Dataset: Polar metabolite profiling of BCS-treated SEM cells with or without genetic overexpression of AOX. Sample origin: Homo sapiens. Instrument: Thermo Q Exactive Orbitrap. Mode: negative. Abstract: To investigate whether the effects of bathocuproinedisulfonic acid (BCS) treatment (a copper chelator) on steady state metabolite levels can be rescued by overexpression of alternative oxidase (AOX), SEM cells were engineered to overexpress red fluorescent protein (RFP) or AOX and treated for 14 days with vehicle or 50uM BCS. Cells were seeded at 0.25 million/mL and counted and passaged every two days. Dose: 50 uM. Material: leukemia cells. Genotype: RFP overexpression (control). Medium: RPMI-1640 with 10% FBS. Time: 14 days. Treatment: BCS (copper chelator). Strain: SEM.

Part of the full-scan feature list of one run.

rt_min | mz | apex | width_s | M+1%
7.59 | 257.981 | 4.6e7 | 3 | 13
7.59 | 306.985 | 9.3e6 | 3 | 15
7.59 | 152.989 | 7.9e6 | 6 | -
7.59 | 138.986 | 7.3e6 | 6 | -
7.59 | 169.992 | 5.3e6 | 6 | 6
7.59 | 229.986 | 5.1e6 | 3 | -
7.59 | 350.975 | 2.7e6 | 4 | -
7.59 | 91.022 | 2.0e6 | 53 | -
7.64 | 94.980 | 2.7e6 | 27 | -
7.71 | 257.981 | 3.0e6 | 3 | 12
7.81 | 394.965 | 2.6e7 | 3 | 16
7.81 | 257.981 | 3.9e6 | 3 | 12
7.81 | 306.985 | 2.8e6 | 3 | 13
7.91 | 394.965 | 4.1e7 | 3 | 16
7.91 | 257.981 | 8.3e6 | 3 | 14
7.91 | 306.985 | 3.4e6 | 3 | 10
7.91 | 219.175 | 1.7e6 | 56 | -
7.94 | 130.014 | 3.3e6 | 23 | -
7.96 | 363.038 | 3.6e6 | 17 | 13
7.96 | 99.009 | 1.6e6 | 42 | -
7.99 | 381.048 | 1.9e6 | 14 | -
8.02 | 394.965 | 2.0e7 | 3 | 16
8.02 | 257.981 | 2.4e6 | 3 | 13
8.02 | 306.985 | 1.8e6 | 3 | 13
8.04 | 94.980 | 2.8e6 | 20 | -
8.04 | 135.030 | 2.1e6 | 20 | -
8.07 | 99.009 | 2.3e6 | 6 | -
8.11 | 335.022 | 2.1e6 | 5 | -
8.14 | 163.025 | 7.7e7 | 12 | -
8.14 | 335.042 | 2.1e7 | 9 | 11
8.14 | 103.004 | 1.9e7 | 12 | 3
8.14 | 355.052 | 5.5e6 | 13 | 15
8.14 | 337.058 | 5.4e6 | 6 | 10
8.14 | 334.047 | 5.2e6 | 9 | -
8.16 | 308.051 | 1.7e6 | 9 | -
8.17 | 164.028 | 4.2e6 | 12 | 19
8.17 | 94.980 | 2.0e6 | 18 | -
8.19 | 307.048 | 2.0e7 | 9 | -
8.19 | 165.040 | 1.8e7 | 10 | 5
8.19 | 306.051 | 5.5e6 | 9 | -
8.19 | 309.063 | 4.8e6 | 8 | 9
8.22 | 135.030 | 7.7e7 | 9 | 5
8.22 | 327.057 | 4.1e6 | 9 | 12
8.22 | 96.970 | 3.6e6 | 14 | -
8.22 | 111.009 | 2.4e6 | 53 | -
8.24 | 279.053 | 2.4e7 | 6 | 9
8.24 | 245.043 | 6.3e6 | 9 | 7
8.24 | 278.056 | 5.7e6 | 6 | -
8.26 | 316.991 | 1.6e6 | 10 | 15
8.27 | 173.009 | 8.7e6 | 27 | 7
8.27 | 320.998 | 4.4e6 | 9 | 7
8.27 | 226.012 | 2.3e6 | 23 | -
8.29 | 226.996 | 4.2e7 | 13 | 7
8.29 | 142.999 | 1.0e7 | 16 | 5
8.29 | 208.986 | 6.5e6 | 22 | 7
8.29 | 99.009 | 5.2e6 | 21 | -
8.29 | 87.009 | 3.0e6 | 7 | -
8.32 | 147.030 | 3.4e6 | 68 | -
8.32 | 88.040 | 1.5e6 | 7 | -
8.34 | 214.996 | 3.1e6 | 9 | 5
8.37 | 145.014 | 3.0e8 | 10 | 6
8.37 | 190.036 | 1.2e7 | 14 | -
8.37 | 115.003 | 8.6e6 | 9 | 4
8.37 | 174.041 | 3.5e6 | 17 | -
8.37 | 180.991 | 2.6e6 | 10 | -
8.37 | 291.035 | 2.6e6 | 7 | 10
8.37 | 161.009 | 2.3e6 | 10 | 7
8.39 | 129.019 | 1.1e7 | 55 | -
8.39 | 96.970 | 4.4e6 | 14 | -
8.39 | 391.032 | 2.8e6 | 9 | 14
8.39 | 337.041 | 2.4e6 | 7 | -
8.39 | 383.047 | 2.1e6 | 8 | 13
8.39 | 98.967 | 1.8e6 | 24 | -
8.42 | 88.004 | 1.4e6 | 17 | -
8.57 | 139.984 | 2.2e6 | 14 | 2
8.59 | 91.022 | 2.5e6 | 35 | 2
8.69 | 195.051 | 3.8e6 | 11 | 6
8.72 | 165.040 | 2.5e7 | 12 | 6
8.72 | 339.074 | 6.8e6 | 7 | 10
8.72 | 94.980 | 3.5e6 | 21 | -
8.72 | 365.053 | 3.3e6 | 12 | 12
8.72 | 338.078 | 1.7e6 | 7 | -
8.72 | 89.024 | 1.7e6 | 59 | 4
8.77 | 168.012 | 4.9e6 | 13 | 7
8.79 | 130.051 | 2.4e6 | 9 | -
8.81 | 331.072 | 5.8e6 | 18 | -
8.82 | 94.980 | 3.6e6 | 7 | -
8.89 | 191.020 | 1.8e7 | 13 | 6
8.89 | 101.024 | 1.9e6 | 37 | -
8.91 | 367.052 | 9.5e6 | 9 | 15
8.91 | 375.038 | 4.9e6 | 4 | 17
8.91 | 393.048 | 1.8e6 | 6 | 14
8.91 | 664.119 | 1.5e6 | 10 | -
8.92 | 189.004 | 2.1e6 | 12 | -
8.92 | 374.042 | 1.6e6 | 10 | -
8.92 | 365.036 | 1.6e6 | 7 | 18
8.92 | 117.019 | 1.5e6 | 15 | -
8.92 | 229.976 | 1.5e6 | 10 | 8
8.94 | 177.029 | 2.3e7 | 6 | -
8.94 | 71.013 | 1.6e6 | 6 | -
8.97 | 360.046 | 3.8e6 | 35 | -
8.99 | 406.009 | 2.5e6 | 16 | -
8.99 | 124.007 | 1.6e7 | 10 | -
8.99 | 174.017 | 6.3e6 | 29 | -
8.99 | 300.040 | 6.0e6 | 11 | -
8.99 | 86.000 | 1.7e6 | 7 | -
9.02 | 175.019 | 8.9e7 | 6 | -
9.02 | 175.017 | 3.4e7 | 6 | -
9.02 | 175.014 | 1.1e7 | 4 | -
9.04 | 87.009 | 1.9e7 | 9 | -
9.04 | 71.014 | 3.2e6 | 6 | -
9.07 | 175.031 | 7.2e7 | 4 | -
9.07 | 175.035 | 1.5e7 | 16 | -
9.07 | 85.029 | 2.4e6 | 34 | -
9.07 | 112.988 | 1.9e6 | 59 | -
9.09 | 175.033 | 3.2e7 | 22 | -
9.09 | 394.965 | 8.7e6 | 3 | -
9.09 | 113.024 | 4.9e6 | 29 | -
9.11 | 87.009 | 1.9e7 | 4 | -
9.11 | 175.086 | 1.1e7 | 19 | -
9.11 | 116.007 | 3.9e6 | 26 | -
9.11 | 353.061 | 2.6e6 | 26 | -
9.14 | 176.028 | 2.3e8 | 26 | 18
9.14 | 115.003 | 8.1e7 | 28 | -
9.14 | 86.000 | 2.3e6 | 9 | -
9.14 | 131.035 | 1.5e6 | 28 | -
9.16 | 175.025 | 3.3e9 | 28 | -
9.18 | 351.057 | 8.5e7 | 26 | -
9.18 | 394.965 | 1.9e7 | 3 | 17
9.19 | 87.009 | 1.8e7 | 15 | -
9.19 | 71.014 | 3.1e6 | 9 | -
9.19 | 257.981 | 2.3e6 | 4 | -
9.21 | 352.060 | 1.2e7 | 25 | -
9.21 | 174.961 | 8.5e6 | 9 | -
9.21 | 145.062 | 2.9e6 | 12 | -
9.24 | 175.017 | 2.2e7 | 15 | -
9.26 | 394.965 | 4.4e7 | 3 | 14
9.26 | 306.985 | 4.0e6 | 3 | 19
9.26 | 375.002 | 2.4e6 | 19 | -
9.26 | 838.140 | 2.4e6 | 12 | 22
9.26 | 570.998 | 2.2e6 | 3 | 22
9.29 | 175.018 | 2.0e7 | 6 | -
9.29 | 127.004 | 7.6e6 | 28 | -
9.29 | 373.039 | 5.7e6 | 30 | -
9.36 | 71.014 | 2.5e6 | 9 | -
9.38 | 359.043 | 2.7e7 | 35 | -
9.38 | 358.046 | 7.0e6 | 35 | -
9.38 | 111.009 | 3.6e6 | 32 | -
9.41 | 394.965 | 1.3e7 | 3 | 13
9.41 | 135.030 | 4.8e6 | 79 | 5
9.43 | 406.008 | 2.4e6 | 7 | 17
9.43 | 229.976 | 1.5e6 | 6 | 8
9.48 | 385.062 | 3.5e6 | 26 | -
9.48 | 393.048 | 2.0e6 | 16 | 15
9.48 | 367.052 | 9.5e6 | 21 | 14
9.48 | 91.022 | 1.9e6 | 21 | -
9.53 | 94.980 | 3.0e6 | 7 | -
9.56 | 394.965 | 1.5e7 | 3 | 16
9.56 | 375.038 | 4.3e6 | 16 | 15
9.56 | 391.032 | 1.6e6 | 16 | -
9.61 | 146.046 | 7.4e7 | 10 | 0
9.61 | 394.965 | 1.9e7 | 3 | 15
9.61 | 128.035 | 9.1e6 | 12 | 6
9.61 | 147.049 | 4.1e6 | 10 | 2
9.61 | 306.985 | 1.8e6 | 3 | 12
9.61 | 257.981 | 1.7e6 | 3 | 12
9.61 | 214.048 | 1.7e6 | 10 | -
9.61 | 152.060 | 1.6e6 | 10 | -
9.63 | 277.943 | 1.7e6 | 12 | 10
9.71 | 174.041 | 6.2e6 | 10 | 6
9.71 | 154.027 | 1.6e6 | 12 | -
9.73 | 94.980 | 2.7e6 | 10 | -
9.73 | 115.003 | 2.6e6 | 9 | -
9.76 | 96.969 | 5.1e6 | 13 | -
9.76 | 182.059 | 4.1e6 | 13 | 6
9.76 | 244.059 | 2.7e6 | 10 | 7
9.78 | 394.965 | 2.7e7 | 3 | 16
9.78 | 257.981 | 3.1e6 | 3 | 14
9.78 | 306.985 | 2.5e6 | 3 | 12
9.78 | 137.041 | 1.4e6 | 10 | -
9.85 | 75.009 | 1.9e6 | 10 | -
9.88 | 503.054 | 3.0e7 | 9 | 21
9.88 | 111.009 | 2.0e6 | 7 | -
9.90 | 304.061 | 1.1e7 | 10 | 10
9.90 | 506.058 | 3.9e6 | 12 | 16
9.90 | 153.997 | 1.6e7 | 16 | 6
9.90 | 347.039 | 1.5e6 | 6 | 12
9.93 | 171.006 | 2.1e7 | 10 | 3
9.93 | 394.965 | 7.0e6 | 4 | 17
9.95 | 343.020 | 1.9e6 | 7 | 7
9.95 | 363.033 | 3.6e6 | 10 | 10
9.97 | 381.044 | 1.7e6 | 10 | 12
10.03 | 409.043 | 9.5e6 | 18 | 15
10.03 | 427.054 | 7.5e6 | 19 | -
10.03 | 391.032 | 3.4e6 | 21 | 13
10.03 | 94.980 | 3.0e6 | 10 | -
10.03 | 408.047 | 2.4e6 | 18 | -
10.03 | 426.057 | 1.9e6 | 18 | -
10.08 | 111.009 | 3.5e6 | 26 | -
10.08 | 383.047 | 2.2e6 | 18 | 14
10.08 | 148.033 | 1.7e6 | 15 | -
10.10 | 401.057 | 3.4e6 | 18 | 18
10.10 | 419.068 | 2.7e6 | 15 | 13
10.10 | 147.030 | 3.2e7 | 17 | -
10.10 | 191.020 | 2.6e7 | 24 | 7
10.10 | 129.019 | 1.9e7 | 19 | 6
10.10 | 209.030 | 9.3e6 | 21 | -
10.10 | 117.019 | 7.3e6 | 11 | 5
10.10 | 426.022 | 5.1e6 | 12 | -
10.10 | 99.009 | 2.8e6 | 34 | -
10.10 | 101.024 | 1.7e6 | 29 | 4
10.10 | 365.054 | 1.4e6 | 11 | -
10.18 | 606.074 | 3.2e6 | 11 | 21
10.23 | 94.980 | 3.5e6 | 33 | -
10.30 | 394.965 | 3.6e6 | 5 | 17
10.33 | 75.009 | 2.7e6 | 17 | -
10.33 | 145.014 | 2.1e6 | 15 | -
10.36 | 163.025 | 3.6e6 | 12 | -
10.36 | 207.015 | 3.0e6 | 12 | -
10.46 | 140.012 | 1.5e6 | 15 | -
10.61 | 105.019 | 1.5e6 | 15 | -
10.65 | 317.032 | 1.5e6 | 10 | 11
10.66 | 179.056 | 2.4e7 | 12 | 7
10.66 | 94.980 | 3.2e6 | 20 | -
10.66 | 96.969 | 2.0e6 | 18 | -
10.66 | 161.046 | 1.4e6 | 12 | 7
10.69 | 133.014 | 2.5e7 | 12 | 4
10.69 | 321.063 | 2.9e6 | 6 | 10
10.69 | 115.004 | 2.7e6 | 14 | 4
10.69 | 173.009 | 1.5e6 | 23 | 7
10.79 | 391.032 | 2.0e6 | 3 | 13
10.84 | 91.022 | 2.2e6 | 12 | -
10.94 | 135.030 | 7.4e7 | 17 | 5
10.94 | 423.022 | 5.4e7 | 11 | 14
10.94 | 207.015 | 1.7e7 | 15 | 7
10.94 | 422.026 | 1.3e7 | 11 | -
11.01 | 505.988 | 1.5e7 | 13 | 12
11.01 | 565.049 | 2.0e6 | 11 | 19
11.03 | 527.957 | 3.9e6 | 13 | 23
11.04 | 263.475 | 2.0e6 | 14 | 23
11.07 | 94.980 | 2.9e6 | 26 | -
11.12 | 91.022 | 2.2e6 | 11 | -
11.22 | 132.030 | 2.1e7 | 11 | 4
11.22 | 175.036 | 1.9e7 | 11 | 5
11.57 | 394.965 | 7.1e6 | 5 | 17
11.68 | 165.040 | 6.0e6 | 17 | -
11.68 | 88.988 | 5.0e6 | 6 | -
11.68 | 209.030 | 2.8e6 | 15 | -
11.73 | 88.988 | 1.2e7 | 11 | -
11.78 | 88.988 | 1.2e7 | 6 | 2
11.98 | 96.960 | 1.9e6 | 9 | -
12.06 | 154.014 | 1.5e6 | 12 | -
12.11 | 394.965 | 4.1e6 | 3 | 17
12.11 | 191.020 | 6.1e6 | 14 | 8
12.29 | 91.022 | 2.4e6 | 18 | -
12.29 | 213.981 | 2.3e6 | 18 | 9
12.31 | 153.997 | 7.5e7 | 12 | 7
12.31 | 123.999 | 1.1e7 | 15 | 7
12.31 | 106.996 | 6.3e6 | 9 | -
12.31 | 94.980 | 2.5e6 | 34 | -
12.31 | 197.994 | 2.4e6 | 15 | -
12.34 | 197.987 | 4.1e8 | 17 | 7
12.34 | 152.989 | 5.5e6 | 15 | -
12.34 | 122.991 | 2.3e6 | 15 | -
12.34 | 108.004 | 2.3e6 | 12 | -
12.37 | 151.994 | 2.2e6 | 17 | -
12.42 | 197.978 | 2.6e6 | 18 | -
12.44 | 173.009 | 1.6e6 | 8 | -
12.46 | 304.079 | 6.2e6 | 9 | 12
12.46 | 286.068 | 1.5e6 | 10 | 11
12.47 | 129.019 | 1.9e6 | 11 | -
12.56 | 394.965 | 1.7e6 | 3 | -
12.70 | 394.965 | 4.2e6 | 3 | 16
12.77 | 91.022 | 2.2e6 | 17 | -
13.03 | 91.022 | 1.8e6 | 9 | -
13.65 | 302.052 | 1.5e6 | 9 | 12
13.67 | 320.062 | 2.9e6 | 9 | 11
13.71 | 91.022 | 2.1e6 | 25 | -
13.94 | 91.022 | 2.2e6 | 6 | -
14.09 | 173.104 | 2.5e6 | 20 | -
14.12 | 94.981 | 2.1e6 | 9 | -
14.17 | 91.022 | 2.0e6 | 20 | -
14.27 | 394.965 | 2.6e6 | 7 | 15
14.48 | 94.981 | 2.2e6 | 33 | -
14.48 | 91.022 | 1.9e6 | 5 | -
14.87 | 91.022 | 2.0e6 | 25 | -
14.97 | 94.981 | 2.1e6 | 39 | -
15.16 | 91.022 | 1.9e6 | 25 | -
15.34 | 91.022 | 2.3e6 | 39 | -
15.36 | 410.960 | 4.3e6 | 19 | 16
15.65 | 94.981 | 2.0e6 | 9 | -
15.78 | 94.981 | 2.0e6 | 16 | -
15.81 | 394.965 | 1.9e6 | 3 | 16
15.99 | 94.981 | 2.0e6 | 12 | -
16.14 | 91.022 | 2.1e6 | 39 | -
16.56 | 94.981 | 1.9e6 | 14 | -
16.77 | 91.022 | 1.8e6 | 20 | -
16.85 | 94.981 | 1.8e6 | 8 | -
17.06 | 91.022 | 1.9e6 | 19 | -
17.13 | 94.981 | 1.8e6 | 8 | -
17.32 | 94.981 | 1.8e6 | 11 | -
17.37 | 91.022 | 2.0e6 | 30 | -
17.53 | 94.981 | 1.8e6 | 9 | -
17.78 | 100.985 | 5.1e6 | 6 | -
17.81 | 94.980 | 2.2e6 | 12 | -
17.88 | 100.985 | 8.4e6 | 6 | -
17.96 | 204.971 | 3.5e6 | 29 | -
17.98 | 310.935 | 2.7e6 | 23 | -
18.00 | 440.860 | 2.3e7 | 23 | -
18.01 | 166.957 | 1.1e7 | 32 | -
18.01 | 100.985 | 1.0e7 | 6 | -
18.01 | 738.759 | 3.4e6 | 19 | -
18.01 | 229.935 | 1.8e6 | 26 | -
18.01 | 335.899 | 1.7e6 | 25 | -
18.01 | 184.968 | 1.7e6 | 35 | -
18.03 | 162.960 | 5.9e7 | 31 | -
18.03 | 367.882 | 1.5e7 | 22 | -
18.03 | 824.729 | 1.1e7 | 21 | -
18.03 | 791.743 | 2.7e6 | 19 | 15
18.03 | 376.907 | 2.6e6 | 24 | 7
18.03 | 401.871 | 2.6e6 | 22 | 34
18.03 | 844.728 | 2.1e6 | 19 | -
18.03 | 482.871 | 1.5e6 | 22 | -
18.05 | 546.824 | 8.7e6 | 22 | 7
18.05 | 652.791 | 2.1e6 | 21 | 19
18.05 | 348.387 | 1.5e6 | 22 | -
18.05 | 228.932 | 7.2e7 | 27 | -
18.05 | 294.903 | 4.5e7 | 25 | 3
18.05 | 188.939 | 3.8e7 | 29 | 2
18.05 | 122.967 | 3.4e7 | 32 | -
18.05 | 506.832 | 1.5e7 | 22 | -
18.05 | 612.799 | 1.4e7 | 22 | -
18.05 | 268.924 | 1.3e7 | 26 | -
18.05 | 930.693 | 4.9e6 | 21 | -
18.05 | 632.795 | 3.5e6 | 18 | 12
18.05 | 270.942 | 3.4e6 | 26 | -
18.05 | 771.748 | 3.2e6 | 19 | -
18.05 | 206.950 | 2.2e6 | 31 | -
18.05 | 416.899 | 2.1e6 | 22 | 6
18.05 | 312.914 | 2.0e6 | 26 | -
18.05 | 877.712 | 1.6e6 | 19 | 23
18.05 | 758.758 | 1.4e6 | 22 | -
18.07 | 400.868 | 5.0e7 | 22 | -
18.07 | 334.896 | 4.5e7 | 25 | -
18.07 | 559.815 | 3.6e6 | 18 | 8
18.07 | 685.779 | 3.4e6 | 18 | -
18.08 | 347.886 | 1.7e7 | 22 | 5
18.08 | 718.764 | 6.7e6 | 22 | -
18.08 | 665.780 | 3.6e6 | 19 | -
18.08 | 140.978 | 2.3e6 | 35 | -
18.08 | 145.983 | 1.9e6 | 32 | -
18.08 | 401.370 | 1.6e6 | 18 | -
18.10 | 94.980 | 2.2e6 | 22 | -
18.10 | 579.811 | 1.6e6 | 18 | -
18.10 | 80.012 | 1.4e6 | 35 | -
18.10 | 453.850 | 1.4e6 | 19 | 8
18.25 | 94.980 | 2.2e6 | 21 | -
18.42 | 310.877 | 2.3e6 | 10 | 3
18.42 | 350.870 | 1.7e6 | 9 | 3
18.42 | 416.842 | 1.4e6 | 9 | 5
18.44 | 244.906 | 3.2e6 | 11 | -
18.47 | 204.913 | 4.7e6 | 14 | -
18.47 | 178.934 | 1.5e6 | 14 | -
18.50 | 138.941 | 2.7e6 | 21 | -
18.53 | 182.931 | 1.4e6 | 17 | -
18.55 | 260.879 | 1.8e6 | 11 | -
18.60 | 220.887 | 4.5e6 | 16 | 2
18.60 | 72.970 | 1.9e6 | 11 | -
18.60 | 94.981 | 1.6e6 | 51 | -
18.60 | 276.853 | 1.5e6 | 17 | 3
18.65 | 116.959 | 6.4e6 | 26 | -
18.68 | 160.949 | 1.9e6 | 28 | -
18.68 | 198.905 | 1.5e6 | 22 | -
18.70 | 236.861 | 4.3e6 | 19 | 3
18.70 | 91.022 | 2.1e6 | 57 | -
18.89 | 91.022 | 2.0e6 | 25 | -
19.46 | 94.981 | 1.5e6 | 9 | -
